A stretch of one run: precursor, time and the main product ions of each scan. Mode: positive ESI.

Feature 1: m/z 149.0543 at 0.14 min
{90.900 / 5 | 105.030 / 5 | 122.009 / 3 | 149.058 / 100}

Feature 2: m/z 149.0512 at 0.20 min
{110.002 / 69 | 121.022 / 19 | 128.015 / 94 | 134.042 / 35 | 146.026 / 100}

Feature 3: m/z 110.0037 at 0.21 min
{82.008 / 35 | 83.012 / 33 | 86.985 / 100 | 87.988 / 24 | 89.003 / 7 | 89.990 / 9 | 96.983 / 19 | 97.983 / 9 | 98.979 / 7 | 100.019 / 91 | 101.021 / 39 | 102.013 / 9 | 104.999 / 98 | 106.000 / 25 | 110.003 / 76}

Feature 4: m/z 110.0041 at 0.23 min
{82.007 / 49 | 83.011 / 16 | 83.043 / 15 | 86.955 / 19 | 86.986 / 77 | 87.985 / 27 | 90.031 / 27 | 96.983 / 22 | 100.019 / 44 | 105.001 / 56 | 110.005 / 100}

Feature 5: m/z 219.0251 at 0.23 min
{127.016 / 3 | 128.998 / 5 | 160.010 / 3 | 164.031 / 3 | 175.043 / 4 | 177.020 / 12 | 179.005 / 3 | 181.018 / 3 | 183.051 / 3 | 186.042 / 3 | 191.037 / 14 | 200.042 / 23 | 201.009 / 4 | 208.033 / 4 | 209.045 / 9 | 215.976 / 3 | 217.110 / 3 | 219.025 / 100}

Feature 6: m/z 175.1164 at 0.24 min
{116.069 / 3 | 127.068 / 3 | 130.092 / 8 | 132.016 / 3 | 137.026 / 3 | 139.032 / 3 | 141.037 / 2 | 147.025 / 2 | 150.029 / 4 | 156.028 / 3 | 158.087 / 4 | 159.053 / 3 | 159.074 / 21 | 164.060 / 2 | 166.044 / 3 | 175.116 / 100}

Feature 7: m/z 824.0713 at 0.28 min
{202.999 / 7 | 203.051 / 91 | 204.055 / 19 | 205.066 / 13 | 325.110 / 11 | 365.098 / 7 | 429.087 / 11 | 456.070 / 6 | 547.654 / 6 | 552.448 / 7 | 571.594 / 6 | 581.010 / 6 | 611.680 / 6 | 622.575 / 6 | 644.009 / 100 | 645.005 / 8 | 645.043 / 9 | 735.979 / 6}

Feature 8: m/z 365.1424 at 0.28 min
{81.065 / 13 | 164.032 / 14 | 185.042 / 34 | 194.039 / 15 | 200.049 / 16 | 203.051 / 100 | 204.049 / 11 | 214.052 / 13 | 221.035 / 12 | 221.990 / 16 | 234.021 / 17 | 234.996 / 12 | 243.101 / 22 | 293.156 / 11 | 348.101 / 11 | 349.250 / 15 | 359.953 / 12 | 363.088 / 26}

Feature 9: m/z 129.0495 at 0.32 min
{84.039 / 60 | 95.008 / 14 | 100.984 / 13 | 101.015 / 14 | 105.019 / 20 | 110.970 / 17 | 112.083 / 13 | 114.018 / 16 | 129.047 / 100}

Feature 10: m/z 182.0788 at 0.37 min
{89.933 / 7 | 119.044 / 9 | 123.043 / 10 | 134.938 / 4 | 136.071 / 62 | 137.081 / 10 | 137.130 / 8 | 140.961 / 7 | 141.955 / 14 | 141.976 / 4 | 147.039 / 18 | 157.976 / 6 | 158.979 / 5 | 159.965 / 34 | 160.961 / 5 | 165.050 / 100 | 166.052 / 11 | 182.081 / 62}

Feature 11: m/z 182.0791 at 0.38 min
{108.962 / 5 | 113.958 / 4 | 122.055 / 4 | 123.035 / 4 | 124.042 / 5 | 136.072 / 96 | 137.017 / 5 | 137.066 / 5 | 140.957 / 4 | 141.955 / 12 | 147.042 / 18 | 148.045 / 5 | 158.974 / 5 | 159.964 / 22 | 165.053 / 72 | 165.099 / 4 | 166.060 / 9 | 182.078 / 100}

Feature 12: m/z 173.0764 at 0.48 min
{118.998 / 6 | 124.998 / 4 | 132.000 / 11 | 150.009 / 20 | 162.003 / 4 | 173.075 / 100}

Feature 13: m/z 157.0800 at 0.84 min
{97.003 / 6 | 106.988 / 16 | 113.028 / 6 | 117.928 / 4 | 125.003 / 5 | 131.068 / 8 | 132.977 / 16 | 133.048 / 10 | 133.980 / 14 | 134.037 / 6 | 139.012 / 5 | 140.950 / 5 | 142.978 / 8 | 151.974 / 4 | 157.081 / 100}

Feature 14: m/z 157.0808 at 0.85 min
{106.992 / 11 | 113.963 / 7 | 115.933 / 5 | 124.999 / 19 | 132.993 / 10 | 133.030 / 9 | 134.982 / 7 | 138.027 / 5 | 141.072 / 7 | 142.977 / 8 | 143.031 / 6 | 146.958 / 9 | 157.081 / 100}

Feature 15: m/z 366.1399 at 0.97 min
{163.071 / 21 | 179.007 / 14 | 223.064 / 18 | 237.995 / 19 | 243.056 / 13 | 295.093 / 12 | 366.141 / 100}

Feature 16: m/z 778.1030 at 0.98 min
{157.083 / 100 | 159.089 / 8 | 337.111 / 12 | 388.944 / 12 | 414.847 / 6 | 450.972 / 8 | 521.817 / 6 | 561.943 / 7 | 578.815 / 4 | 598.817 / 5 | 622.039 / 5 | 640.668 / 5 | 640.999 / 6 | 644.018 / 4 | 644.785 / 6 | 684.750 / 6 | 695.825 / 5 | 695.952 / 5}

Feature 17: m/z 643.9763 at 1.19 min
{150.059 / 69 | 209.080 / 51 | 338.884 / 64 | 365.137 / 51 | 382.068 / 44 | 472.877 / 51 | 482.915 / 56 | 484.003 / 69 | 488.830 / 51 | 513.148 / 46 | 518.942 / 90 | 535.328 / 51 | 545.958 / 56 | 572.048 / 92 | 640.997 / 100}

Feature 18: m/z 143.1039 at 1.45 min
{85.058 / 17 | 90.940 / 7 | 97.093 / 7 | 99.941 / 5 | 107.081 / 9 | 115.084 / 6 | 119.947 / 4 | 125.092 / 44 | 131.033 / 8 | 140.001 / 6 | 140.053 / 8 | 143.101 / 100}

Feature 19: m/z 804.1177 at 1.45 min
{183.097 / 100 | 184.100 / 17 | 437.882 / 3 | 437.913 / 3 | 559.960 / 3 | 562.618 / 7 | 578.705 / 5 | 589.286 / 4 | 590.937 / 3 | 616.343 / 4 | 642.838 / 3 | 644.023 / 11 | 744.456 / 4}

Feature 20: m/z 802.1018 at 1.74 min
{175.053 / 5 | 181.081 / 100 | 182.086 / 15 | 183.093 / 17 | 184.105 / 10 | 291.900 / 6 | 301.220 / 7 | 337.097 / 9 | 452.076 / 7 | 531.128 / 8 | 622.029 / 6 | 624.723 / 5 | 636.141 / 9 | 644.005 / 19 | 660.772 / 5 | 705.990 / 7 | 706.966 / 6 | 740.005 / 5}

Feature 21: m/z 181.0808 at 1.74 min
{91.034 / 6 | 106.033 / 8 | 113.959 / 7 | 130.964 / 10 | 153.089 / 5 | 157.969 / 6 | 159.967 / 13 | 163.002 / 10 | 165.085 / 6 | 167.944 / 7 | 177.983 / 10 | 181.081 / 100}

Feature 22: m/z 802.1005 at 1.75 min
{83.010 / 5 | 181.081 / 100 | 182.084 / 6 | 183.093 / 18 | 254.960 / 6 | 498.998 / 11 | 503.814 / 8 | 607.908 / 5 | 644.006 / 17 | 656.602 / 7 | 658.204 / 6 | 761.033 / 5 | 791.559 / 6}

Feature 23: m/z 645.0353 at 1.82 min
{305.177 / 48 | 333.145 / 52 | 337.107 / 100 | 381.936 / 50 | 386.957 / 42 | 404.723 / 46 | 418.937 / 33 | 455.784 / 38 | 474.882 / 38 | 498.911 / 38 | 500.913 / 46 | 525.849 / 33 | 600.911 / 42 | 622.033 / 67}

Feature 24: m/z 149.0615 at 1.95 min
{88.008 / 55 | 98.994 / 30 | 105.025 / 100}

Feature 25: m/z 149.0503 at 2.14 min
{105.029 / 100 | 106.043 / 32 | 106.983 / 23 | 121.097 / 21 | 131.052 / 27 | 131.924 / 32 | 131.998 / 19 | 135.040 / 28}

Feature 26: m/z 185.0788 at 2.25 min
{121.098 / 4 | 124.969 / 4 | 125.053 / 4 | 153.051 / 16 | 154.055 / 12 | 167.098 / 4 | 171.061 / 4 | 181.056 / 6 | 181.947 / 4 | 185.078 / 100}

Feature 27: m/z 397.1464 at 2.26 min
{139.025 / 3 | 185.024 / 3 | 186.049 / 3 | 197.076 / 2 | 220.065 / 2 | 234.087 / 7 | 234.858 / 2 | 253.112 / 3 | 285.121 / 2 | 299.074 / 2 | 321.068 / 2 | 337.112 / 10 | 338.116 / 8 | 340.092 / 3 | 345.041 / 4 | 357.081 / 3 | 370.985 / 3 | 397.147 / 100}

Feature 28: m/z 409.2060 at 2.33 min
{172.083 / 5 | 184.070 / 6 | 247.101 / 8 | 267.756 / 9 | 268.931 / 5 | 287.041 / 7 | 297.078 / 5 | 303.977 / 5 | 305.088 / 5 | 333.065 / 10 | 350.048 / 6 | 359.036 / 5 | 360.265 / 7 | 366.154 / 5 | 391.191 / 14 | 406.353 / 6 | 407.186 / 6 | 409.202 / 100}

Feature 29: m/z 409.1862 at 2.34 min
{137.018 / 4 | 165.078 / 4 | 195.077 / 10 | 225.047 / 4 | 237.050 / 5 | 241.156 / 5 | 264.962 / 4 | 273.096 / 5 | 301.094 / 5 | 303.111 / 4 | 322.139 / 4 | 331.809 / 5 | 339.275 / 4 | 384.876 / 4 | 390.062 / 8 | 397.025 / 4 | 407.178 / 5 | 409.188 / 100}

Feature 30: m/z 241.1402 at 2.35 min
{99.074 / 6 | 102.058 / 8 | 117.085 / 6 | 121.059 / 8 | 131.978 / 7 | 147.081 / 7 | 165.086 / 7 | 165.122 / 11 | 167.069 / 8 | 176.987 / 6 | 177.094 / 7 | 200.886 / 6 | 219.873 / 9 | 222.126 / 12 | 223.100 / 7 | 223.131 / 19 | 239.127 / 6 | 241.138 / 100}

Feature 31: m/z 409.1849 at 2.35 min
{122.055 / 5 | 165.062 / 5 | 169.987 / 10 | 223.027 / 8 | 249.092 / 5 | 281.074 / 8 | 304.819 / 5 | 308.936 / 5 | 325.140 / 5 | 335.066 / 7 | 335.123 / 7 | 344.123 / 5 | 357.156 / 7 | 361.189 / 13 | 365.053 / 5 | 366.129 / 6 | 367.167 / 6 | 409.185 / 100}

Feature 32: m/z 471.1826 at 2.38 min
{185.039 / 9 | 201.036 / 5 | 202.075 / 4 | 259.073 / 4 | 332.946 / 5 | 333.036 / 6 | 343.063 / 6 | 347.066 / 7 | 352.924 / 8 | 370.131 / 4 | 392.107 / 5 | 414.941 / 5 | 440.496 / 4 | 442.159 / 4 | 443.159 / 5 | 455.076 / 4 | 469.172 / 12 | 471.184 / 100}

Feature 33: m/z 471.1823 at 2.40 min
{181.050 / 7 | 191.075 / 10 | 197.042 / 7 | 206.037 / 10 | 282.145 / 7 | 284.152 / 7 | 293.137 / 7 | 297.120 / 7 | 302.073 / 7 | 309.053 / 7 | 330.903 / 7 | 332.093 / 7 | 335.984 / 10 | 427.131 / 9 | 433.077 / 8 | 441.178 / 10 | 469.169 / 15 | 471.183 / 100}

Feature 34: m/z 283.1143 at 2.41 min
{87.040 / 12 | 165.035 / 13 | 181.081 / 22 | 190.095 / 13 | 191.947 / 13 | 201.111 / 17 | 211.143 / 18 | 220.079 / 17 | 223.061 / 18 | 224.093 / 14 | 227.078 / 17 | 231.070 / 21 | 237.096 / 15 | 259.075 / 15 | 265.138 / 68 | 266.142 / 31 | 281.138 / 43 | 283.115 / 100}

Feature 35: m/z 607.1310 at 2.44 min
{190.061 / 10 | 225.112 / 8 | 291.117 / 9 | 325.121 / 10 | 337.104 / 100 | 337.146 / 16 | 337.419 / 9 | 338.125 / 10 | 341.193 / 8 | 358.000 / 11 | 365.133 / 15 | 380.111 / 12 | 382.948 / 10 | 405.229 / 9 | 499.414 / 9 | 531.010 / 8 | 564.265 / 11 | 568.043 / 9}

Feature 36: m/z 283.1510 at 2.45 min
{113.053 / 3 | 153.085 / 2 | 173.062 / 4 | 184.071 / 2 | 208.033 / 3 | 224.137 / 6 | 237.029 / 2 | 247.084 / 3 | 251.085 / 3 | 259.962 / 2 | 264.242 / 2 | 265.144 / 8 | 266.140 / 2 | 276.128 / 2 | 281.133 / 3 | 281.331 / 2 | 283.150 / 100}

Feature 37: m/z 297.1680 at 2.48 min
{115.034 / 8 | 157.109 / 8 | 181.038 / 9 | 190.034 / 9 | 193.040 / 7 | 195.128 / 7 | 203.019 / 7 | 207.137 / 8 | 233.894 / 7 | 234.191 / 8 | 237.043 / 8 | 252.021 / 9 | 255.050 / 7 | 266.091 / 8 | 268.059 / 7 | 272.080 / 8 | 279.155 / 13 | 297.166 / 100}

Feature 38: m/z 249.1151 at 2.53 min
{97.023 / 56 | 129.071 / 47 | 131.045 / 38 | 131.081 / 38 | 132.076 / 37 | 143.083 / 47 | 145.062 / 35 | 159.074 / 64 | 160.070 / 32 | 161.098 / 100 | 173.091 / 35 | 174.066 / 38 | 187.074 / 80 | 189.090 / 59 | 204.073 / 37 | 221.087 / 38 | 221.112 / 38 | 227.102 / 41}

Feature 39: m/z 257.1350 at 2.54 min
{155.038 / 5 | 183.093 / 8 | 195.120 / 9 | 220.065 / 7 | 231.097 / 6 | 233.067 / 5 | 236.004 / 6 | 237.085 / 12 | 238.153 / 6 | 239.111 / 5 | 249.069 / 5 | 257.136 / 100}

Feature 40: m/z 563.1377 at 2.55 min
{131.073 / 7 | 157.030 / 7 | 184.069 / 7 | 219.054 / 8 | 230.908 / 10 | 249.074 / 12 | 257.136 / 7 | 267.148 / 10 | 317.146 / 11 | 337.104 / 81 | 338.109 / 30 | 365.037 / 7 | 365.087 / 9 | 387.114 / 9 | 457.195 / 9 | 473.132 / 8 | 503.301 / 13 | 563.138 / 100}

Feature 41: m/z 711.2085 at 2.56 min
{109.097 / 11 | 130.072 / 10 | 186.085 / 8 | 233.092 / 8 | 271.031 / 8 | 393.155 / 8 | 485.332 / 10 | 495.328 / 8 | 505.145 / 8 | 505.601 / 8 | 549.154 / 24 | 550.166 / 18 | 560.182 / 8 | 612.498 / 11 | 613.620 / 9 | 613.804 / 10 | 618.590 / 10 | 711.212 / 100}

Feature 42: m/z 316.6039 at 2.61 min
{128.995 / 6 | 149.057 / 100 | 150.061 / 8 | 161.042 / 5 | 180.132 / 5 | 207.108 / 6 | 224.068 / 13 | 240.149 / 5 | 242.068 / 5 | 243.021 / 9 | 243.115 / 6 | 248.081 / 5 | 249.109 / 19 | 283.042 / 5 | 305.091 / 17 | 306.096 / 7 | 314.104 / 12 | 315.104 / 7}

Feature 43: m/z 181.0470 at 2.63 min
{100.987 / 6 | 113.961 / 5 | 126.915 / 6 | 141.955 / 7 | 148.973 / 7 | 149.018 / 9 | 167.006 / 7 | 171.062 / 18 | 181.046 / 100}

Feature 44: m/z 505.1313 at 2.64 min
{175.112 / 5 | 261.107 / 6 | 265.108 / 7 | 265.186 / 8 | 269.177 / 8 | 291.110 / 9 | 314.005 / 6 | 326.032 / 6 | 337.104 / 9 | 352.060 / 6 | 407.060 / 6 | 409.992 / 6 | 458.019 / 6 | 477.691 / 7 | 480.034 / 6 | 503.189 / 6 | 503.231 / 6 | 505.130 / 100}

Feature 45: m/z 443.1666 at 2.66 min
{96.039 / 5 | 123.036 / 5 | 157.076 / 4 | 250.116 / 5 | 255.101 / 4 | 267.069 / 5 | 293.122 / 4 | 308.230 / 5 | 313.018 / 4 | 337.107 / 9 | 343.112 / 7 | 348.117 / 4 | 349.001 / 6 | 386.049 / 5 | 412.117 / 4 | 428.162 / 4 | 441.256 / 5 | 443.172 / 100}

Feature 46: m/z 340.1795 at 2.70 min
{81.059 / 9 | 87.041 / 8 | 158.992 / 7 | 163.070 / 26 | 177.110 / 8 | 239.121 / 9 | 255.063 / 7 | 257.066 / 12 | 267.156 / 8 | 271.893 / 7 | 287.991 / 8 | 297.121 / 11 | 315.117 / 7 | 319.160 / 7 | 334.097 / 9 | 338.104 / 100 | 338.195 / 15 | 340.184 / 29}

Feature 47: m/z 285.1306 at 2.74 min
{81.028 / 5 | 121.022 / 4 | 141.084 / 4 | 150.053 / 5 | 182.115 / 4 | 206.088 / 8 | 209.042 / 6 | 220.102 / 5 | 223.120 / 5 | 235.042 / 6 | 241.074 / 4 | 248.118 / 5 | 249.169 / 3 | 249.192 / 5 | 267.087 / 4 | 276.022 / 8 | 285.130 / 100}

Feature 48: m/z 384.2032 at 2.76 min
{89.056 / 2 | 133.088 / 3 | 173.052 / 2 | 203.061 / 3 | 249.118 / 2 | 279.158 / 2 | 281.052 / 3 | 309.135 / 4 | 326.844 / 2 | 348.372 / 2 | 364.184 / 2 | 371.128 / 2 | 373.170 / 2 | 381.193 / 3 | 381.696 / 4 | 382.193 / 4 | 382.222 / 5 | 384.206 / 100}

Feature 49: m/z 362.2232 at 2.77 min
{80.048 / 47 | 107.068 / 32 | 133.083 / 100 | 146.096 / 30 | 163.069 / 49 | 165.081 / 28 | 183.063 / 37 | 194.058 / 32 | 219.126 / 25 | 249.051 / 32 | 271.085 / 29 | 303.099 / 28 | 305.133 / 40 | 310.992 / 29 | 311.081 / 27 | 314.083 / 37 | 319.101 / 25 | 335.140 / 26}

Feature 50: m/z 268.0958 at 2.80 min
{85.056 / 16 | 139.107 / 17 | 163.073 / 38 | 191.106 / 22 | 193.118 / 20 | 209.116 / 100 | 211.093 / 35 | 215.047 / 20 | 227.052 / 32 | 231.133 / 21 | 233.064 / 17 | 233.161 / 45 | 245.064 / 39 | 251.101 / 26 | 252.208 / 19 | 263.087 / 68 | 264.094 / 17 | 268.096 / 55}

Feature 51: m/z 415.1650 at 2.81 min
{133.082 / 9 | 155.048 / 7 | 191.061 / 6 | 195.980 / 7 | 211.099 / 5 | 227.057 / 22 | 227.093 / 6 | 236.111 / 6 | 245.068 / 42 | 256.094 / 4 | 263.079 / 51 | 264.073 / 8 | 291.120 / 5 | 297.171 / 5 | 339.188 / 8 | 413.173 / 5 | 413.211 / 7 | 415.165 / 100}

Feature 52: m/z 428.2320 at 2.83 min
{175.027 / 4 | 183.101 / 5 | 204.064 / 4 | 215.019 / 4 | 232.069 / 5 | 242.110 / 4 | 263.088 / 4 | 263.164 / 6 | 274.052 / 5 | 280.116 / 4 | 319.042 / 4 | 334.115 / 5 | 380.137 / 5 | 390.070 / 4 | 418.249 / 7 | 425.216 / 8 | 426.216 / 4 | 428.233 / 100}

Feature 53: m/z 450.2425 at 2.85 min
{131.066 / 2 | 144.068 / 2 | 166.087 / 7 | 188.102 / 3 | 199.123 / 3 | 211.098 / 2 | 221.136 / 3 | 227.044 / 2 | 232.121 / 3 | 254.140 / 2 | 264.104 / 3 | 327.981 / 2 | 407.054 / 3 | 407.144 / 2 | 440.255 / 3 | 447.237 / 5 | 447.740 / 5 | 450.244 / 100}

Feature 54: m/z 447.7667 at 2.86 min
{133.083 / 100 | 143.097 / 62 | 177.089 / 74 | 188.096 / 77 | 190.120 / 79 | 207.152 / 72 | 272.152 / 62 | 281.113 / 62 | 303.008 / 62 | 378.057 / 67 | 387.207 / 74 | 388.077 / 69 | 388.878 / 85 | 404.166 / 82 | 429.288 / 82 | 439.264 / 72 | 440.259 / 72 | 445.258 / 82}

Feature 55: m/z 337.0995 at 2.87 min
{109.061 / 9 | 135.078 / 8 | 140.036 / 12 | 150.059 / 10 | 184.138 / 9 | 198.994 / 10 | 202.109 / 12 | 219.100 / 8 | 222.081 / 8 | 251.124 / 9 | 257.035 / 8 | 308.078 / 9 | 318.074 / 11 | 319.190 / 9 | 321.206 / 8 | 335.150 / 10 | 335.183 / 100 | 335.238 / 8}

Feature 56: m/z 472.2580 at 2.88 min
{133.081 / 9 | 144.070 / 7 | 165.096 / 4 | 166.071 / 4 | 181.063 / 4 | 188.102 / 4 | 207.052 / 5 | 232.127 / 4 | 237.083 / 5 | 297.147 / 4 | 364.072 / 4 | 383.041 / 4 | 427.098 / 4 | 461.264 / 5 | 469.249 / 14 | 469.758 / 7 | 469.794 / 4 | 472.258 / 100}

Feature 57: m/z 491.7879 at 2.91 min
{89.053 / 59 | 122.063 / 26 | 133.081 / 100 | 177.118 / 26 | 208.998 / 24 | 211.058 / 23 | 233.082 / 22 | 243.157 / 22 | 254.141 / 28 | 278.074 / 25 | 319.033 / 32 | 337.105 / 26 | 358.967 / 23 | 415.124 / 24 | 450.185 / 34 | 459.021 / 23 | 483.279 / 86 | 483.781 / 28}

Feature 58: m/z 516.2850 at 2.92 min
{119.077 / 3 | 177.102 / 3 | 189.082 / 3 | 209.112 / 3 | 214.087 / 3 | 233.077 / 5 | 254.134 / 4 | 298.174 / 4 | 303.034 / 4 | 307.111 / 4 | 307.154 / 5 | 309.161 / 8 | 319.796 / 4 | 354.033 / 4 | 505.822 / 4 | 513.270 / 6 | 514.282 / 7 | 516.285 / 100}

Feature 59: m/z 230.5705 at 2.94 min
{105.029 / 100 | 106.034 / 7 | 107.030 / 6 | 145.013 / 18 | 149.056 / 23 | 150.059 / 14 | 160.988 / 13 | 163.025 / 20 | 179.000 / 51 | 181.036 / 23 | 197.010 / 47 | 207.052 / 27 | 209.067 / 4 | 211.102 / 3 | 215.023 / 48 | 216.025 / 9 | 217.024 / 3 | 225.062 / 20}

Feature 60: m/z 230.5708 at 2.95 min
{100.986 / 6 | 105.029 / 100 | 106.028 / 5 | 145.014 / 7 | 147.114 / 4 | 149.055 / 46 | 150.039 / 4 | 150.062 / 14 | 160.987 / 18 | 163.029 / 42 | 165.992 / 7 | 179.002 / 24 | 181.036 / 6 | 197.011 / 33 | 207.052 / 19 | 215.021 / 34 | 225.033 / 4 | 225.068 / 10}

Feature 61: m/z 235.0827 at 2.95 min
{170.070 / 7 | 197.007 / 5 | 207.049 / 10 | 215.013 / 6 | 218.990 / 7 | 225.038 / 5 | 233.077 / 100 | 235.081 / 80}

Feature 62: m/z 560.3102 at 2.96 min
{89.053 / 6 | 133.084 / 5 | 166.090 / 5 | 177.110 / 5 | 188.108 / 4 | 211.092 / 5 | 225.086 / 6 | 233.075 / 7 | 276.153 / 6 | 349.200 / 8 | 351.179 / 11 | 352.193 / 7 | 549.820 / 5 | 557.226 / 5 | 557.290 / 13 | 558.297 / 4 | 558.335 / 7 | 560.312 / 100}

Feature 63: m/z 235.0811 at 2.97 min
{105.024 / 18 | 111.042 / 13 | 140.036 / 19 | 143.103 / 13 | 149.022 / 19 | 166.862 / 12 | 214.092 / 16 | 233.043 / 20 | 233.077 / 88 | 235.083 / 100}

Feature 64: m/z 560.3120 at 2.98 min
{89.057 / 23 | 131.060 / 10 | 133.084 / 27 | 144.079 / 14 | 177.110 / 41 | 219.132 / 13 | 221.136 / 11 | 243.154 / 10 | 296.153 / 12 | 337.105 / 15 | 351.200 / 10 | 399.074 / 10 | 415.263 / 9 | 434.126 / 14 | 454.114 / 10 | 462.073 / 9 | 557.318 / 10 | 560.309 / 100}

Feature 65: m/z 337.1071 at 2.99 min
{119.041 / 1 | 127.073 / 1 | 149.095 / 1 | 155.029 / 1 | 211.047 / 1 | 221.079 / 1 | 242.144 / 1 | 251.088 / 1 | 279.070 / 1 | 279.149 / 1 | 280.969 / 1 | 297.179 / 1 | 311.038 / 1 | 320.319 / 1 | 334.954 / 1 | 335.144 / 3 | 335.184 / 16 | 337.105 / 100}

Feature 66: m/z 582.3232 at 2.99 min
{89.054 / 25 | 102.063 / 9 | 133.082 / 21 | 146.092 / 10 | 177.108 / 10 | 188.104 / 16 | 199.126 / 16 | 221.138 / 15 | 236.143 / 10 | 254.141 / 10 | 267.155 / 12 | 309.184 / 11 | 337.102 / 20 | 352.224 / 13 | 579.354 / 11 | 579.842 / 14 | 580.368 / 14 | 582.316 / 100}

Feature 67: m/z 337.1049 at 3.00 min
{235.112 / 1 | 303.192 / 1 | 335.184 / 12 | 337.104 / 100}

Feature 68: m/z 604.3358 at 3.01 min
{89.056 / 5 | 133.082 / 8 | 188.100 / 4 | 230.165 / 3 | 297.108 / 3 | 317.186 / 4 | 337.095 / 4 | 365.127 / 5 | 391.164 / 6 | 422.691 / 4 | 485.267 / 4 | 517.679 / 3 | 599.485 / 4 | 601.327 / 6 | 601.839 / 4 | 601.873 / 5 | 602.354 / 7 | 604.337 / 100}

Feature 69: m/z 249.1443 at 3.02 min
{84.956 / 7 | 125.088 / 7 | 133.082 / 7 | 182.033 / 7 | 185.056 / 10 | 185.130 / 10 | 189.056 / 6 | 189.125 / 7 | 191.964 / 6 | 213.027 / 7 | 226.960 / 5 | 245.010 / 8 | 249.146 / 100}

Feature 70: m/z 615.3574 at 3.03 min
{131.059 / 22 | 133.081 / 100 | 175.098 / 21 | 188.105 / 52 | 210.112 / 22 | 221.145 / 40 | 232.131 / 22 | 276.151 / 23 | 287.182 / 22 | 305.143 / 47 | 320.177 / 25 | 335.094 / 25 | 337.107 / 30 | 353.064 / 26 | 368.232 / 27 | 398.901 / 33 | 461.987 / 23 | 613.374 / 23}

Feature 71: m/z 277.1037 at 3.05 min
{163.071 / 2 | 166.914 / 4 | 184.953 / 3 | 213.097 / 4 | 225.064 / 3 | 232.005 / 4 | 232.190 / 3 | 249.047 / 2 | 255.001 / 5 | 262.141 / 3 | 266.115 / 5 | 269.135 / 3 | 272.085 / 3 | 275.014 / 4 | 275.143 / 4 | 277.103 / 100}

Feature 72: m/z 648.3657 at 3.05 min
{89.052 / 13 | 124.078 / 6 | 164.105 / 9 | 176.099 / 7 | 177.057 / 6 | 177.114 / 14 | 221.140 / 6 | 237.164 / 7 | 243.149 / 6 | 247.150 / 6 | 337.105 / 100 | 338.115 / 11 | 353.218 / 8 | 371.207 / 7 | 467.080 / 7 | 496.550 / 8 | 645.892 / 14 | 648.361 / 39}

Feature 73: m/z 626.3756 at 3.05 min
{177.114 / 3 | 193.117 / 3 | 292.930 / 3 | 323.080 / 3 | 353.959 / 4 | 354.204 / 3 | 387.038 / 3 | 394.998 / 3 | 418.854 / 3 | 439.253 / 3 | 476.990 / 3 | 481.258 / 3 | 541.017 / 3 | 622.027 / 11 | 623.032 / 100 | 624.032 / 33 | 624.233 / 3 | 624.377 / 3}

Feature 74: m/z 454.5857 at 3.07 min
{89.054 / 91 | 133.078 / 67 | 146.092 / 48 | 149.057 / 38 | 155.096 / 32 | 166.083 / 33 | 215.937 / 44 | 226.053 / 42 | 229.984 / 33 | 286.095 / 34 | 311.067 / 39 | 314.140 / 33 | 370.997 / 33 | 385.654 / 33 | 413.136 / 44 | 452.229 / 100 | 452.265 / 76 | 452.896 / 35}

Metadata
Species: Homo sapiens
MS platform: maXis
Sample: clinical group: healthy; material: feces
Study: DrugMetabolism
Repository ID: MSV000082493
